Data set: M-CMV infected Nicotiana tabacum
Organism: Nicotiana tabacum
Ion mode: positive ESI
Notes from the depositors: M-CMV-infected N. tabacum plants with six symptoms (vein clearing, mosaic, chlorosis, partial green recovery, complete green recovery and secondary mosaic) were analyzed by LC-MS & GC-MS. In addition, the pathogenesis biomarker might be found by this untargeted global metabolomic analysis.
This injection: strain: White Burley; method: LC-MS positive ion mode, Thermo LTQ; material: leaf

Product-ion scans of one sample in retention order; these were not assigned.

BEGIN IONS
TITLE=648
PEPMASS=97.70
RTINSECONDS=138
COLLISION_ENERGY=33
54.84 2
68.95 2
97.94 100
END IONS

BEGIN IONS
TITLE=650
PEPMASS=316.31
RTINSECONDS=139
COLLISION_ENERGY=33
101.97 100
103.00 4
122.95 27
127.95 3
133.00 3
184.14 7
255.01 4
END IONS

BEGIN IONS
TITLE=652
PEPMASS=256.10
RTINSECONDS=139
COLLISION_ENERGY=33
237.14 6
238.10 4
239.08 100
END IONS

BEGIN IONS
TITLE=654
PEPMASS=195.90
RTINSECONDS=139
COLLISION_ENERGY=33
162.95 10
163.89 100
177.15 5
178.11 4
181.82 5
END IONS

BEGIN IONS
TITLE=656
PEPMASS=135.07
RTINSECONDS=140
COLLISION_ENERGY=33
88.98 100
135.09 29
END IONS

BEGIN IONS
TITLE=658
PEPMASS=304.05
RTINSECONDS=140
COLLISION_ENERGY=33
198.99 19
285.54 5
286.88 100
END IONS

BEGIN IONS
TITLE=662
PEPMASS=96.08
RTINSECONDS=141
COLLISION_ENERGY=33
94.97 85
95.93 100
END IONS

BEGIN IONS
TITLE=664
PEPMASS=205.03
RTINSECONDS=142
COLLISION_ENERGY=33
148.99 5
168.91 9
170.01 25
186.01 44
186.94 100
188.07 15
END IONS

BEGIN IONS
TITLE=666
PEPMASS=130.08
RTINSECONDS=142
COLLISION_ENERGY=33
74.00 3
130.05 100
END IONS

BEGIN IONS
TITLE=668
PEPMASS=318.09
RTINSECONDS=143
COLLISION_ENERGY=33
121.12 5
179.09 5
180.12 5
187.05 17
205.07 68
229.15 34
246.66 7
247.27 49
265.00 100
282.85 4
300.38 6
300.99 63
END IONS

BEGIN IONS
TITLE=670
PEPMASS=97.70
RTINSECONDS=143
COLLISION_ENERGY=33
68.96 2
97.95 100
END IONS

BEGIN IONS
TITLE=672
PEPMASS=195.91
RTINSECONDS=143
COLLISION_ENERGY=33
163.16 20
163.90 100
177.06 5
177.95 7
178.93 4
181.69 6
END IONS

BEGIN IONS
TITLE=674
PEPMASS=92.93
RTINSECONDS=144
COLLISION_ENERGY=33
52.02 1
56.01 1
60.86 4
74.89 2
76.02 1
92.83 100
END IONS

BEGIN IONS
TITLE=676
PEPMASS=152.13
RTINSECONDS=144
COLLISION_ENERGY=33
107.03 4
123.01 40
124.04 6
133.00 5
134.23 7
134.91 100
136.00 4
152.15 7
END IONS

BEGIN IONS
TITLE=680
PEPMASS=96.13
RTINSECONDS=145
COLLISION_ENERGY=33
94.87 80
95.95 100
END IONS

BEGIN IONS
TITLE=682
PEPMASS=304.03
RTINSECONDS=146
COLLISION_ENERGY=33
199.17 22
285.52 5
286.89 100
END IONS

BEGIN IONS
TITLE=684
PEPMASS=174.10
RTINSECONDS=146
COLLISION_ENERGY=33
57.88 4
71.86 7
99.87 24
114.14 17
118.03 71
119.10 5
127.20 3
127.95 4
130.07 4
140.90 3
155.09 4
156.15 35
157.10 16
174.14 100
END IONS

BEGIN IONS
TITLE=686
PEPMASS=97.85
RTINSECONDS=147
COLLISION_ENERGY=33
54.92 1
68.96 1
97.95 100
END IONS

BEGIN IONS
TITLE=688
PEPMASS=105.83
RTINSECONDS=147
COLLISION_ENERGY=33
86.93 6
87.99 6
89.03 4
105.85 100
END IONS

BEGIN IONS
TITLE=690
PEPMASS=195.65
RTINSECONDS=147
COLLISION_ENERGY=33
163.06 22
163.81 100
177.03 14
178.00 7
181.87 4
END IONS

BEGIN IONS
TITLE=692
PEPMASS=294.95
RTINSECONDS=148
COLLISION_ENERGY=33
193.25 4
198.06 6
223.59 22
232.79 4
250.54 7
277.30 38
277.92 100
END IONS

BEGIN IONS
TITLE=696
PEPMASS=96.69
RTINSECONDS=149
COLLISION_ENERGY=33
95.92 58
96.93 100
END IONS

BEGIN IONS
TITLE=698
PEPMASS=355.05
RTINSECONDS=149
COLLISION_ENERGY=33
193.06 100
END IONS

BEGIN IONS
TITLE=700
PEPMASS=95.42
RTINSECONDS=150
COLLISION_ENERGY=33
93.91 100
END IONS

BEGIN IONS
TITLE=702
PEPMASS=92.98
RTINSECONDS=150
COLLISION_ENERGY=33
59.70 1
63.88 1
74.92 1
93.07 100
END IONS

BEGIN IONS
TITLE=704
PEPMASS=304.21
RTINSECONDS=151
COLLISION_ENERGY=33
199.08 19
286.80 100
END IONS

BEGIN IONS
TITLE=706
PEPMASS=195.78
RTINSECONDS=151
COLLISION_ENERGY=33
162.89 12
163.86 100
177.14 4
178.13 4
181.58 6
END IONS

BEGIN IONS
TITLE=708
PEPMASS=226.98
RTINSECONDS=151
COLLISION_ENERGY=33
114.04 100
END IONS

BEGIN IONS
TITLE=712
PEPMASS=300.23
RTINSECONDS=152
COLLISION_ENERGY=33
283.16 100
END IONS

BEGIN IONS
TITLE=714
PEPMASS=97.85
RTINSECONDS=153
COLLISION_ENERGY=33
68.99 2
97.99 100
END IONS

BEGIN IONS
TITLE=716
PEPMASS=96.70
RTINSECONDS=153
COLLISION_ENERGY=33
95.92 73
96.87 100
END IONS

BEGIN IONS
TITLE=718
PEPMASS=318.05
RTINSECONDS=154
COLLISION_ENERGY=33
121.05 3
139.00 100
180.13 4
300.72 42
END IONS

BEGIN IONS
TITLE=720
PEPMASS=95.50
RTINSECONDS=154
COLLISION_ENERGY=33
94.90 100
95.97 91
END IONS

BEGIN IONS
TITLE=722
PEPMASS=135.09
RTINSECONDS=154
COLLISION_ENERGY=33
88.96 100
135.10 26
END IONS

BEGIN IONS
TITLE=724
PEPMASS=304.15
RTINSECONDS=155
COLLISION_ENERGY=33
199.08 16
286.80 100
END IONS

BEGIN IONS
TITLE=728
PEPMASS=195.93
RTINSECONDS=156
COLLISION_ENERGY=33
162.96 14
163.84 100
177.16 5
178.13 4
179.09 3
181.66 6
END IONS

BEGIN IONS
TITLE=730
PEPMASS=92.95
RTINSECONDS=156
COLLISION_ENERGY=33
60.78 2
74.99 2
92.90 100
END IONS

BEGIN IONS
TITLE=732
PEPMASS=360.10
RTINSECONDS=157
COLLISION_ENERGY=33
162.92 68
180.93 100
198.01 8
325.02 12
END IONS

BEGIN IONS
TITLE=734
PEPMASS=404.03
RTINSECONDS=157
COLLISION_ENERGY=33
180.06 4
207.11 24
225.04 100
386.65 4
END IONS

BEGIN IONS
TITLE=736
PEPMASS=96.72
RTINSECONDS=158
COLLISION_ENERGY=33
69.00 1
96.88 100
END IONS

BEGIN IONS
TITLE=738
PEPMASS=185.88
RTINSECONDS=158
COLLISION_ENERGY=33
109.93 100
110.93 8
138.92 7
156.98 10
158.20 4
166.97 55
168.23 33
168.98 87
END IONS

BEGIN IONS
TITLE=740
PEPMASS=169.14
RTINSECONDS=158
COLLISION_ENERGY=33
150.23 11
151.11 100
152.07 7
END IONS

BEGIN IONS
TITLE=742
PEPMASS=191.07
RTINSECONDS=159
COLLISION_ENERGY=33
155.27 6
160.95 9
162.07 3
172.07 10
173.05 100
173.96 9
END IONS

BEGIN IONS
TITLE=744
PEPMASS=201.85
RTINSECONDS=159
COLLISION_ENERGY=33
145.13 4
155.02 4
156.03 5
158.93 8
166.91 4
183.21 8
184.17 31
185.05 100
END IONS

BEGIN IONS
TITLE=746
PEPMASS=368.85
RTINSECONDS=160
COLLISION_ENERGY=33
109.95 6
185.01 100
END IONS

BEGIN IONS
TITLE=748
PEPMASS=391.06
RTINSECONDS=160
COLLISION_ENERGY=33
206.10 5
207.12 100
END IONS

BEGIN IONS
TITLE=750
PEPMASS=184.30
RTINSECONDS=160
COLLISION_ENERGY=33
108.84 9
109.92 100
166.45 11
167.06 28
END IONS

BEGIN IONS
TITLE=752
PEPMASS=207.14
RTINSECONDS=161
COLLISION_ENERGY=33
75.96 7
100.96 5
108.93 3
109.97 3
117.82 4
121.02 3
121.87 8
128.93 8
133.12 4
143.07 3
146.26 10
149.09 4
149.87 10
150.94 13
164.15 7
165.07 9
170.86 22
171.98 10
173.99 22
175.07 18
176.83 7
178.12 4
187.96 67
189.11 100
190.15 16
191.92 11
193.01 3
206.91 5
END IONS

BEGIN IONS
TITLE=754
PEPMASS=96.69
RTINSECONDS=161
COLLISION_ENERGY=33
95.91 64
96.87 100
END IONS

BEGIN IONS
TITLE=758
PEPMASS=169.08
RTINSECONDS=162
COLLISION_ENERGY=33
149.96 27
150.96 100
END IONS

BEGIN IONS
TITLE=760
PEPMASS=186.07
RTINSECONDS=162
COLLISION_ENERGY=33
109.93 100
110.87 7
138.84 3
153.91 5
156.89 4
167.08 42
168.03 9
169.01 10
END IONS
